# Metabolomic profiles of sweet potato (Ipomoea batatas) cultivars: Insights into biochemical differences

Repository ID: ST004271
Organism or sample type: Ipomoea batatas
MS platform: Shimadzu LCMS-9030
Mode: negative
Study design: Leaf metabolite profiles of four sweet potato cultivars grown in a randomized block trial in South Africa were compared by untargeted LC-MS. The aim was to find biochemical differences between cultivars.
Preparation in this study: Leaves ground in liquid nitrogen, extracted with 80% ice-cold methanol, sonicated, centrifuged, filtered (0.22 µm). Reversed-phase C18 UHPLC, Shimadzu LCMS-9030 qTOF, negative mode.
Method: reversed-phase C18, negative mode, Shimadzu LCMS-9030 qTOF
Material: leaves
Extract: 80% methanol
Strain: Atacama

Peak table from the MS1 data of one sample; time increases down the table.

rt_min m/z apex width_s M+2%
7.19 481.870 1.0e3 1 -
7.19 483.809 1.4e3 3 -
7.19 929.514 1.3e3 5 -
7.19 988.524 1.0e3 5 -
7.19 582.144 2.7e3 1 -
7.19 602.169 1.2e3 3 -
7.20 581.837 1.5e3 1 -
7.20 623.190 1.2e3 5 -
7.20 582.860 1.1e3 6 -
7.20 581.678 1.1e3 4 -
7.20 555.159 3.2e3 2 -
7.20 582.908 1.2e3 4 -
7.21 552.265 1.8e3 6 -
7.21 483.755 1.1e3 6 -
7.21 582.889 1.0e3 2 -
7.22 271.228 1.5e3 4 -
7.22 582.069 1.4e3 3 -
7.22 481.153 1.4e3 2 -
7.22 582.970 1.3e3 5 -
7.22 445.388 1.2e3 5 -
7.22 583.001 1.2e3 3 -
7.22 486.282 1.7e3 8 -
7.22 411.243 1.5e3 5 -
7.22 665.293 1.3e3 3 -
7.22 482.383 1.2e3 2 -
7.22 506.326 1.1e3 5 -
7.22 815.501 1.1e3 13 -
7.22 585.201 2.1e3 7 -
7.22 582.085 1.4e3 2 -
7.22 477.224 1.4e3 5 -
7.22 582.001 1.2e3 2 -
7.22 483.780 1.1e3 2 -
7.22 584.101 1.1e3 4 -
7.22 701.258 1.0e3 4 -
7.23 599.312 2.9e3 5 -
7.23 483.680 1.2e3 6 -
7.23 583.091 1.2e3 4 -
7.23 581.962 1.9e3 1 -
7.23 717.276 1.2e3 5 -
7.24 379.193 1.6e3 4 -
7.24 619.248 1.1e3 6 -
7.24 481.417 1.1e3 9 -
7.24 255.175 1.7e3 5 -
7.24 681.229 1.2e3 6 -
7.24 481.874 1.2e3 1 -
7.24 483.408 1.0e3 4 -
7.24 615.293 2.5e3 3 -
7.24 639.269 1.3e3 3 -
7.24 583.027 1.3e3 2 -
7.25 581.871 1.5e3 3 -
7.25 683.263 1.3e3 2 -
7.25 687.490 1.2e3 11 -
7.25 659.467 1.0e3 12 -
7.25 662.281 2.2e3 19 -
7.25 555.179 1.7e3 3 -
7.25 915.486 2.2e3 3 -
7.25 583.164 1.1e3 4 -
7.26 581.118 2.6e3 2 -
7.26 951.500 2.6e3 4 -
7.26 505.210 2.1e3 21 -
7.26 582.801 1.7e3 1 -
7.26 379.199 1.6e3 2 -
7.26 582.150 2.1e3 4 -
7.27 337.206 2.2e3 6 -
7.27 952.503 1.2e3 5 -
7.27 881.497 3.9e3 5 -
7.27 445.326 2.5e3 3 -
7.27 567.211 1.7e3 21 -
7.28 647.231 4.2e3 8 -
7.28 855.482 3.5e3 7 -
7.28 931.534 3.5e3 5 -
7.28 929.519 1.8e3 5 -
7.28 601.187 1.6e3 3 -
7.28 379.286 1.3e3 9 -
7.28 953.515 4.1e3 5 -
7.28 572.118 2.5e3 8 -
7.28 894.498 2.3e3 9 -
7.28 445.128 2.2e3 5 -
7.28 445.579 1.8e3 2 -
7.28 574.116 1.6e3 6 -
7.28 966.589 1.4e3 4 -
7.29 608.095 3.4e3 11 90
7.29 587.170 2.1e3 18 -
7.29 581.376 1.5e3 2 -
7.29 445.851 1.4e3 1 -
7.29 612.090 1.3e3 9 -
7.29 602.180 1.2e3 3 -
7.29 446.043 1.2e3 3 -
7.29 548.799 1.1e3 1 -
7.29 396.117 3.6e3 6 -
7.29 447.020 2.1e3 2 -
7.29 648.233 2.0e3 8 -
7.29 985.483 1.9e3 6 -
7.29 578.219 1.5e3 6 -
7.29 445.439 1.5e3 3 -
7.29 616.169 1.3e3 12 -
7.29 200.859 1.1e3 9 -
7.29 443.986 1.1e3 2 -
7.29 449.599 3.6e3 8 -
7.29 445.298 1.6e3 3 -
